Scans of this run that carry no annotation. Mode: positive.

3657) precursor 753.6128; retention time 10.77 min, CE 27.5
x 91.9480, y 5;
x 91.9544, y 6;
x 184.0739, y 100

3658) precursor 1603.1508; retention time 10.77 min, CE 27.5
x 184.0740, y 100;
x 185.0776, y 6

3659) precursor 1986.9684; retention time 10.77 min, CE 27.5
x 146.9815, y 12;
x 184.0741, y 100;
x 198.0883, y 8;
x 211.5779, y 5;
x 649.5200, y 20;
x 650.5241, y 9;
x 773.5132, y 9;
x 796.2974, y 6;
x 832.6043, y 6;
x 886.5431, y 7;
x 1390.7610, y 8

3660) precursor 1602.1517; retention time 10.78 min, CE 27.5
x 184.0740, y 100

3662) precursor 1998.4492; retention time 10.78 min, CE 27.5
x 146.9818, y 35;
x 164.1760, y 11;
x 184.0740, y 98;
x 213.6508, y 13;
x 352.0280, y 15;
x 599.5015, y 41;
x 612.4008, y 16;
x 649.5182, y 100;
x 650.5192, y 22;
x 651.5202, y 18;
x 773.5078, y 45;
x 774.5224, y 21;
x 782.5673, y 22;
x 832.5939, y 31

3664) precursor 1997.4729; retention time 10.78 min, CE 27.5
x 162.8588, y 18;
x 184.0738, y 100;
x 184.7612, y 16;
x 290.0099, y 22;
x 319.9543, y 20;
x 435.7639, y 20;
x 470.6454, y 23;
x 649.5217, y 60;
x 668.8434, y 24;
x 832.5930, y 33

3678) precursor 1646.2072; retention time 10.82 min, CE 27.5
x 184.0740, y 100

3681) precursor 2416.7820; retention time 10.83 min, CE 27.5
x 184.0739, y 100;
x 185.0768, y 5;
x 198.0892, y 8;
x 599.5004, y 4;
x 649.5195, y 36;
x 650.5241, y 12;
x 773.5181, y 18;
x 774.5150, y 5;
x 810.6049, y 9;
x 811.6136, y 4;
x 832.5844, y 20;
x 833.5905, y 8

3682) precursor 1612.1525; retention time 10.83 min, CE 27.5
x 184.0739, y 100;
x 185.0766, y 5

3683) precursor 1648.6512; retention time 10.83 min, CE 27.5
x 184.0739, y 100;
x 185.0774, y 8

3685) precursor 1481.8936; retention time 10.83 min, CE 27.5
x 126.0554, y 21;
x 138.0554, y 14;
x 144.0662, y 25;
x 186.0765, y 47;
x 204.0872, y 100;
x 205.0907, y 14;
x 262.2536, y 20;
x 264.2700, y 41;
x 265.2722, y 17;
x 290.0895, y 17;
x 585.3163, y 10;
x 623.0065, y 11;
x 824.6182, y 12;
x 939.3212, y 11

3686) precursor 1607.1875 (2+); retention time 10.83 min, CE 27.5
x 221.2780, y 13;
x 228.3905, y 11;
x 526.3309, y 17;
x 599.5031, y 18;
x 649.5180, y 100;
x 650.5246, y 39;
x 723.4979, y 23;
x 773.5156, y 70;
x 774.5142, y 40;
x 810.6066, y 50;
x 811.6145, y 27;
x 832.5804, y 72;
x 833.5843, y 34;
x 2616.6355, y 20

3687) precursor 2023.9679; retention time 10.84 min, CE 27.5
x 146.9822, y 28;
x 184.0739, y 90;
x 198.0900, y 11;
x 599.5016, y 11;
x 600.5150, y 9;
x 627.5360, y 10;
x 649.5195, y 100;
x 650.5219, y 48;
x 651.5273, y 10;
x 723.4969, y 10;
x 773.5116, y 37;
x 774.5248, y 18;
x 832.5878, y 36;
x 833.5927, y 18

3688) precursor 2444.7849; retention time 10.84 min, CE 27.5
x 184.0739, y 100;
x 185.0772, y 8;
x 198.0899, y 6;
x 649.5190, y 23;
x 650.5216, y 18;
x 651.5266, y 7;
x 773.5153, y 13;
x 774.5129, y 11;
x 775.5220, y 4;
x 810.6088, y 5;
x 832.5836, y 13;
x 833.5878, y 10;
x 834.5889, y 5

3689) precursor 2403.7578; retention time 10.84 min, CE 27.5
x 184.0741, y 100;
x 567.0310, y 13;
x 572.7217, y 11;
x 608.4581, y 12;
x 649.5193, y 56;
x 650.5204, y 20;
x 773.5104, y 21;
x 774.5149, y 19;
x 782.5687, y 15;
x 832.5906, y 30;
x 833.5938, y 20;
x 1234.1836, y 13;
x 1451.7839, y 16;
x 1628.1222, y 17

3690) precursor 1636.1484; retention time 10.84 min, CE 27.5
x 117.4360, y 8;
x 138.4065, y 10;
x 146.9819, y 13;
x 173.2350, y 12;
x 184.0739, y 100;
x 235.2616, y 14;
x 322.5482, y 14;
x 351.1101, y 13;
x 592.6515, y 18;
x 592.8575, y 16;
x 734.2716, y 16;
x 929.1483, y 19;
x 1008.9514, y 20;
x 1622.9221, y 21

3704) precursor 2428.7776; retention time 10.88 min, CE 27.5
x 184.0739, y 61;
x 198.0895, y 12;
x 341.3063, y 7;
x 599.5043, y 7;
x 649.5188, y 100;
x 650.5213, y 35;
x 651.5268, y 6;
x 723.5041, y 6;
x 773.5115, y 41;
x 774.5137, y 18;
x 782.5695, y 9;
x 783.5756, y 5;
x 832.5865, y 39;
x 833.5865, y 16

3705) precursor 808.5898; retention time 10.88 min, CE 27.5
x 86.0966, y 12;
x 146.9823, y 25;
x 184.0740, y 100;
x 603.5368, y 5;
x 625.5212, y 12

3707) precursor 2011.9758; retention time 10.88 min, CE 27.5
x 146.9816, y 9;
x 184.0740, y 100;
x 185.0773, y 5;
x 198.0889, y 7;
x 649.5187, y 29;
x 650.5167, y 10;
x 773.5107, y 16;
x 774.5193, y 5;
x 782.5664, y 4;
x 810.6062, y 7;
x 832.5853, y 12;
x 833.5853, y 5

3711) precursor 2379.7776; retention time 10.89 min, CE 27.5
x 165.2390, y 11;
x 181.3963, y 11;
x 184.0737, y 100;
x 188.0465, y 11;
x 215.8600, y 11;
x 233.2563, y 12;
x 247.0480, y 13;
x 651.9541, y 18;
x 707.1835, y 21;
x 1060.8405, y 18;
x 1948.8777, y 22

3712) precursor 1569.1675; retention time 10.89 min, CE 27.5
x 184.0739, y 100;
x 185.0771, y 5

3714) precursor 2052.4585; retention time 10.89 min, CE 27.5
x 146.9812, y 13;
x 184.0740, y 100;
x 198.0885, y 9;
x 235.2657, y 10;
x 238.4595, y 9;
x 373.7005, y 9;
x 389.6338, y 11;
x 506.3689, y 11;
x 526.3311, y 21;
x 612.6588, y 10;
x 649.5225, y 27;
x 650.5266, y 29;
x 1180.2246, y 14;
x 1369.8025, y 15

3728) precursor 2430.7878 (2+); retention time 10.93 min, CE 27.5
x 649.5177, y 35;
x 650.5193, y 19;
x 651.5272, y 7;
x 773.5111, y 23;
x 774.5124, y 14;
x 775.5242, y 5;
x 810.6036, y 100;
x 811.6050, y 23;
x 824.6209, y 8;
x 832.5848, y 38;
x 833.5905, y 27;
x 834.5922, y 9;
x 1620.2013, y 20;
x 1621.2003, y 10

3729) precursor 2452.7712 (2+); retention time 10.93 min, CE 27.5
x 627.5352, y 6;
x 649.5187, y 84;
x 650.5219, y 19;
x 773.5114, y 63;
x 774.5141, y 15;
x 824.6180, y 5;
x 832.5851, y 100;
x 833.5887, y 25;
x 1642.1716, y 8;
x 1643.1802, y 6

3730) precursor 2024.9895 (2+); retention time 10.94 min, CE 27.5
x 649.5207, y 10;
x 650.5212, y 8;
x 773.5108, y 9;
x 774.5201, y 5;
x 810.6028, y 100;
x 811.6051, y 33;
x 812.6072, y 4;
x 824.6182, y 6;
x 832.5834, y 11;
x 833.5854, y 7;
x 1620.1970, y 17;
x 1621.2119, y 11;
x 1622.1920, y 4

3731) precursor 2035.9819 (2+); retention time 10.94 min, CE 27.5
x 627.5358, y 8;
x 649.5188, y 100;
x 650.5217, y 31;
x 773.5116, y 71;
x 774.5151, y 24;
x 808.5831, y 5;
x 810.6026, y 34;
x 811.6107, y 10;
x 824.6257, y 6;
x 832.5851, y 100;
x 833.5880, y 36;
x 834.5933, y 7;
x 1642.1854, y 6;
x 1643.1838, y 6

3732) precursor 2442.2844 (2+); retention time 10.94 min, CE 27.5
x 627.5322, y 7;
x 649.5193, y 76;
x 650.5215, y 31;
x 651.5254, y 6;
x 773.5110, y 59;
x 774.5144, y 23;
x 808.5832, y 8;
x 810.6035, y 24;
x 811.6079, y 10;
x 832.5850, y 100;
x 833.5886, y 44;
x 834.5942, y 9;
x 1642.1609, y 8;
x 1643.1753, y 10

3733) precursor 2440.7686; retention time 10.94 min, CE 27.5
x 184.0740, y 92;
x 198.0901, y 13;
x 341.3062, y 7;
x 625.5171, y 12;
x 627.5364, y 11;
x 649.5189, y 100;
x 650.5220, y 25;
x 749.5155, y 7;
x 773.5123, y 50;
x 774.5121, y 11;
x 808.5847, y 8;
x 810.6072, y 9;
x 832.5851, y 56;
x 833.5881, y 12

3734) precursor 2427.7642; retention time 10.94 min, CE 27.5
x 184.0740, y 33;
x 198.0899, y 15;
x 341.3069, y 5;
x 489.2405, y 4;
x 599.5038, y 9;
x 627.5411, y 8;
x 649.5190, y 100;
x 650.5237, y 30;
x 723.5029, y 6;
x 773.5105, y 42;
x 774.5167, y 12;
x 782.5648, y 7;
x 832.5859, y 50;
x 833.5859, y 15

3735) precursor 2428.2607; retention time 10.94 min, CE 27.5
x 184.0739, y 29;
x 198.0897, y 14;
x 599.5043, y 12;
x 627.5399, y 8;
x 649.5189, y 100;
x 650.5225, y 38;
x 651.5296, y 4;
x 723.4985, y 9;
x 724.4962, y 5;
x 773.5110, y 43;
x 774.5126, y 14;
x 782.5724, y 10;
x 832.5854, y 53;
x 833.5885, y 23

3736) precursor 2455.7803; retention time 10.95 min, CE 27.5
x 184.0738, y 17;
x 198.0894, y 13;
x 627.5364, y 8;
x 628.5400, y 8;
x 649.5192, y 100;
x 650.5223, y 85;
x 651.5256, y 31;
x 652.5289, y 9;
x 773.5112, y 42;
x 774.5154, y 43;
x 775.5176, y 18;
x 832.5848, y 39;
x 833.5898, y 38;
x 834.5911, y 21

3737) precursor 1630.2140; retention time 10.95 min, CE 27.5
x 184.0739, y 100;
x 198.0894, y 4;
x 649.5174, y 17;
x 832.5916, y 5

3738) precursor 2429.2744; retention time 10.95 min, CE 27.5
x 184.0740, y 37;
x 198.0894, y 14;
x 341.3057, y 5;
x 599.5033, y 7;
x 627.5400, y 8;
x 649.5188, y 100;
x 650.5223, y 51;
x 651.5286, y 8;
x 723.4995, y 6;
x 773.5120, y 51;
x 774.5142, y 27;
x 782.5734, y 6;
x 832.5848, y 49;
x 833.5884, y 30

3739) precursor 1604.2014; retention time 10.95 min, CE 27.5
x 184.0739, y 100

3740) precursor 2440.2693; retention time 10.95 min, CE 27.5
x 184.0739, y 100;
x 198.0891, y 10;
x 341.3064, y 6;
x 595.3460, y 5;
x 625.5193, y 10;
x 627.5350, y 10;
x 649.5181, y 90;
x 650.5240, y 20;
x 773.5123, y 44;
x 774.5176, y 12;
x 808.5862, y 9;
x 810.6087, y 11;
x 832.5871, y 47;
x 833.5924, y 13

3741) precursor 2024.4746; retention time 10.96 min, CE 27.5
x 146.9823, y 30;
x 184.0739, y 100;
x 198.0896, y 15;
x 599.5040, y 10;
x 627.5373, y 9;
x 649.5191, y 89;
x 650.5219, y 55;
x 651.5247, y 14;
x 773.5107, y 33;
x 774.5121, y 15;
x 810.6016, y 6;
x 832.5844, y 29;
x 833.5917, y 19;
x 834.5931, y 7

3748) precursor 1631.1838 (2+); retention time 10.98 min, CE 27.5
x 526.3329, y 10;
x 625.5210, y 6;
x 627.5365, y 10;
x 649.5187, y 100;
x 650.5216, y 27;
x 651.5278, y 5;
x 773.5117, y 55;
x 774.5139, y 17;
x 808.5842, y 6;
x 810.6011, y 26;
x 811.6070, y 5;
x 824.6186, y 4;
x 832.5847, y 62;
x 833.5887, y 20

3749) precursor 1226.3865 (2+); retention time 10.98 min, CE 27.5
x 184.0739, y 100;
x 526.3279, y 5;
x 625.5198, y 7;
x 627.5395, y 6;
x 649.5181, y 59;
x 650.5234, y 26;
x 651.5270, y 6;
x 773.5107, y 28;
x 774.5178, y 15;
x 810.6052, y 13;
x 811.6044, y 5;
x 832.5853, y 24;
x 833.5893, y 16;
x 834.5908, y 5

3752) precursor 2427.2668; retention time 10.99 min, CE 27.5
x 184.0739, y 51;
x 198.0901, y 13;
x 489.2419, y 12;
x 599.5025, y 20;
x 649.5186, y 100;
x 650.5237, y 45;
x 773.5074, y 68;
x 774.5199, y 22;
x 832.5837, y 57;
x 833.6016, y 26;
x 1346.4388, y 14;
x 1634.5184, y 12;
x 1764.1740, y 14;
x 2075.6099, y 13

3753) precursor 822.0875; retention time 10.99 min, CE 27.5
x 86.0967, y 5;
x 184.0740, y 100;
x 185.0775, y 13

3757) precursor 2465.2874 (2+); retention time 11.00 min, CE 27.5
x 402.4111, y 10;
x 416.8292, y 11;
x 432.9061, y 14;
x 649.5223, y 100;
x 650.5200, y 58;
x 666.7478, y 12;
x 773.5150, y 78;
x 774.5235, y 35;
x 832.5890, y 100;
x 833.5922, y 29;
x 834.5991, y 30;
x 1916.9620, y 18;
x 2320.7607, y 19;
x 2916.3601, y 18

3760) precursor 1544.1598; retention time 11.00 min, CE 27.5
x 184.0739, y 100;
x 224.9612, y 4;
x 286.4298, y 5;
x 394.0440, y 4;
x 402.3209, y 5;
x 1055.0204, y 7

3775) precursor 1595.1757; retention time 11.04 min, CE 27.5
x 146.9822, y 54;
x 184.0739, y 100;
x 198.0896, y 9;
x 603.5360, y 20;
x 604.5399, y 10;
x 625.5184, y 80;
x 626.5220, y 45;
x 749.5121, y 41;
x 750.5144, y 25;
x 808.5853, y 35;
x 809.5878, y 23

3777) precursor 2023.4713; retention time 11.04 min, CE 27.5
x 146.9823, y 85;
x 184.0734, y 49;
x 198.0890, y 24;
x 507.1647, y 29;
x 625.5208, y 100;
x 626.5204, y 41;
x 649.5161, y 70;
x 749.5139, y 46;
x 750.5148, y 23;
x 773.5192, y 28;
x 808.5844, y 52;
x 809.5891, y 37;
x 832.5886, y 36;
x 2002.4435, y 22

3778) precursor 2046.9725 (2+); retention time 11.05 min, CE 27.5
x 292.1360, y 54;
x 625.5138, y 100;
x 650.5360, y 77;
x 808.5918, y 73

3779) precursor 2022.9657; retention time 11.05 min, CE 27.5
x 143.7821, y 19;
x 146.9818, y 36;
x 184.0738, y 51;
x 198.8477, y 16;
x 232.3486, y 17;
x 406.0026, y 21;
x 625.5165, y 100;
x 626.5271, y 58;
x 649.5208, y 42;
x 749.5125, y 65;
x 750.5189, y 36;
x 808.5920, y 67;
x 809.5896, y 34;
x 1233.4131, y 28

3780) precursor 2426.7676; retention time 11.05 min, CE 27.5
x 166.7040, y 43;
x 213.8910, y 44;
x 277.9874, y 43;
x 408.8926, y 63;
x 459.1839, y 52;
x 625.5228, y 90;
x 649.8917, y 59;
x 677.9437, y 54;
x 749.5053, y 71;
x 808.5907, y 100;
x 863.0156, y 69;
x 925.2496, y 66;
x 940.7640, y 74;
x 1130.9780, y 75

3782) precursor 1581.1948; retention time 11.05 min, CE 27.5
x 184.0739, y 100;
x 185.0768, y 7;
x 994.6896, y 5

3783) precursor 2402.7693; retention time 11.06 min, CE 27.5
x 184.0738, y 100;
x 249.7556, y 12;
x 250.4605, y 13;
x 416.6294, y 15;
x 480.2012, y 16;
x 502.3328, y 24;
x 506.3618, y 35;
x 526.3360, y 20;
x 603.5384, y 21;
x 625.5186, y 24;
x 649.5150, y 20;
x 728.4173, y 17;
x 1308.7258, y 20;
x 1636.2170, y 21

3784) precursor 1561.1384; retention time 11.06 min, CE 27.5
x 126.2427, y 6;
x 126.6070, y 6;
x 184.0740, y 100;
x 187.6648, y 8;
x 190.4509, y 9;
x 253.1547, y 9;
x 262.5004, y 8;
x 359.7154, y 9;
x 428.4835, y 10;
x 604.1748, y 13;
x 699.6132, y 11

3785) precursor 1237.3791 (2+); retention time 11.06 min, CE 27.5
x 182.9947, y 31;
x 234.1786, y 41;
x 272.3046, y 41;
x 336.5847, y 46;
x 378.3689, y 39;
x 507.1792, y 100;
x 572.6831, y 49;
x 797.9266, y 58;
x 806.1488, y 57;
x 877.1981, y 58;
x 1301.2435, y 69;
x 1774.6016, y 62

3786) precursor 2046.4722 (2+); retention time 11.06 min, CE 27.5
x 478.3795, y 61;
x 573.0896, y 58;
x 591.5170, y 58;
x 1969.6740, y 83;
x 2578.4158, y 92;
x 3680.3250, y 100

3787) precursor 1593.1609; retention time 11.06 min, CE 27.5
x 127.8844, y 13;
x 142.0900, y 13;
x 146.9815, y 22;
x 184.0737, y 100;
x 457.1994, y 21;
x 503.1609, y 21;
x 603.5381, y 27;
x 625.5172, y 93;
x 749.5180, y 26;
x 866.3933, y 22;
x 918.1703, y 26;
x 1412.3365, y 25;
x 1528.6429, y 27

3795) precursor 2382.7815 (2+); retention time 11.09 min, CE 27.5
x 603.5375, y 13;
x 604.5400, y 7;
x 625.5182, y 59;
x 626.5215, y 37;
x 627.5279, y 10;
x 749.5116, y 59;
x 750.5146, y 38;
x 751.5190, y 9;
x 786.6030, y 18;
x 808.5850, y 100;
x 809.5884, y 67;
x 810.5935, y 26;
x 1595.1821, y 9;
x 1596.1892, y 9

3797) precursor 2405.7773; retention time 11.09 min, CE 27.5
x 184.0738, y 62;
x 198.0893, y 22;
x 603.5408, y 26;
x 625.5166, y 100;
x 626.5309, y 38;
x 649.5151, y 57;
x 749.5119, y 70;
x 750.5204, y 24;
x 773.5129, y 27;
x 774.5208, y 22;
x 775.5280, y 17;
x 808.5885, y 71;
x 809.5913, y 42;
x 2315.1621, y 19

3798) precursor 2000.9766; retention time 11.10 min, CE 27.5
x 146.9823, y 61;
x 184.0737, y 57;
x 603.5389, y 23;
x 625.5189, y 100;
x 626.5247, y 46;
x 649.5134, y 36;
x 650.5220, y 21;
x 651.5356, y 14;
x 749.5140, y 61;
x 750.5167, y 24;
x 808.5844, y 64;
x 809.5915, y 30;
x 810.5969, y 15;
x 832.5862, y 14

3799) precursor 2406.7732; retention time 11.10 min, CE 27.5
x 184.0739, y 95;
x 198.0902, y 23;
x 603.5410, y 22;
x 625.5179, y 100;
x 626.5252, y 48;
x 649.5190, y 47;
x 650.5262, y 17;
x 651.5353, y 25;
x 749.5135, y 55;
x 750.5168, y 25;
x 808.5820, y 76;
x 809.5956, y 40;
x 832.5767, y 19;
x 1298.3463, y 17

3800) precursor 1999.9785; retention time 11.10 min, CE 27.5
x 146.9822, y 45;
x 184.0742, y 22;
x 198.0899, y 13;
x 603.5392, y 24;
x 625.5190, y 100;
x 626.5270, y 27;
x 649.5248, y 23;
x 650.5272, y 8;
x 749.5137, y 49;
x 750.5176, y 13;
x 773.5184, y 21;
x 808.5856, y 64;
x 809.5958, y 20;
x 832.5875, y 11

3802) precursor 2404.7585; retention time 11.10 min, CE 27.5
x 182.9934, y 17;
x 184.0741, y 35;
x 270.7157, y 17;
x 318.6986, y 18;
x 370.7576, y 17;
x 625.5184, y 100;
x 629.6812, y 21;
x 649.5223, y 56;
x 749.5157, y 47;
x 773.5199, y 31;
x 808.5894, y 52;
x 832.5941, y 49;
x 1090.9703, y 28

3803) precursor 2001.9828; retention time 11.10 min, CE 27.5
x 146.9823, y 45;
x 184.0741, y 100;
x 198.0885, y 14;
x 625.5176, y 73;
x 626.5206, y 34;
x 627.5277, y 14;
x 650.5236, y 13;
x 651.5295, y 13;
x 749.5170, y 36;
x 750.5162, y 16;
x 808.5837, y 36;
x 809.5880, y 35;
x 810.6010, y 14;
x 832.5883, y 13

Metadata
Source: Mus musculus
Instrument: Thermo Q Exactive Orbitrap
This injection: treatment: vehicle; material: blood plasma; medium: high-fat diet; sample source: Plasma
Title: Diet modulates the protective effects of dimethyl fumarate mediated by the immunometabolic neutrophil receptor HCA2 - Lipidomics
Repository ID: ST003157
